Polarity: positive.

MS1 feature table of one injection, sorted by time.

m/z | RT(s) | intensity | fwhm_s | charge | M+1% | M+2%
196.148 | 429 | 1.5e1 | 4 | - | - | -
163.044 | 429 | 1.1e1 | 5 | - | - | -
117.937 | 430 | 9.1e0 | 4 | - | - | -
112.966 | 430 | 1.1e1 | 4 | - | - | -
241.895 | 431 | 1.5e1 | 4 | - | - | -
201.013 | 431 | 9.8e0 | 3 | - | - | -
270.887 | 431 | 3.0e0 | 6 | - | - | -
115.967 | 432 | 2.6e1 | 8 | - | - | -
140.998 | 432 | 9.6e0 | 4 | - | - | -
159.967 | 432 | 1.7e1 | 6 | - | - | -
101.070 | 433 | 4.1e0 | 6 | - | - | -
391.294 | 433 | 4.1e0 | 3 | - | - | -
270.887 | 433 | 3.0e0 | 6 | - | - | -
147.967 | 434 | 9.1e0 | 5 | - | - | -
131.970 | 434 | 4.1e0 | 4 | - | - | -
113.021 | 434 | 9.1e0 | 5 | - | - | -
199.991 | 434 | 8.1e0 | 4 | - | - | -
153.999 | 434 | 5.1e0 | 4 | - | - | -
183.976 | 434 | 4.1e0 | 3 | - | - | -
221.055 | 434 | 3.0e0 | 3 | - | - | -
101.006 | 434 | 3.0e0 | 5 | - | - | -
604.315 | 435 | 2.0e0 | 3 | - | - | -
158.004 | 435 | 2.0e1 | 10 | - | - | -
171.995 | 435 | 1.5e1 | 4 | - | - | -
114.974 | 435 | 1.3e1 | 4 | - | - | -
143.000 | 435 | 3.0e0 | 3 | - | - | -
201.014 | 436 | 1.0e1 | 5 | - | - | -
184.993 | 437 | 1.4e1 | 5 | - | - | -
111.521 | 437 | 1.3e1 | 7 | - | - | -
497.164 | 437 | 1.0e1 | 3 | - | - | -
260.886 | 437 | 4.1e0 | 6 | - | - | -
111.987 | 437 | 2.7e1 | 7 | - | - | -
282.224 | 437 | 4.1e0 | 5 | - | - | -
102.013 | 438 | 7.1e0 | 3 | - | - | -
101.011 | 438 | 3.0e0 | 11 | - | - | -
124.962 | 438 | 3.0e0 | 5 | - | - | -
111.983 | 439 | 2.5e1 | 7 | - | - | -
176.972 | 439 | 7.1e0 | 6 | - | - | -
143.963 | 439 | 1.4e1 | 8 | - | - | -
159.970 | 440 | 1.6e1 | 7 | - | - | -
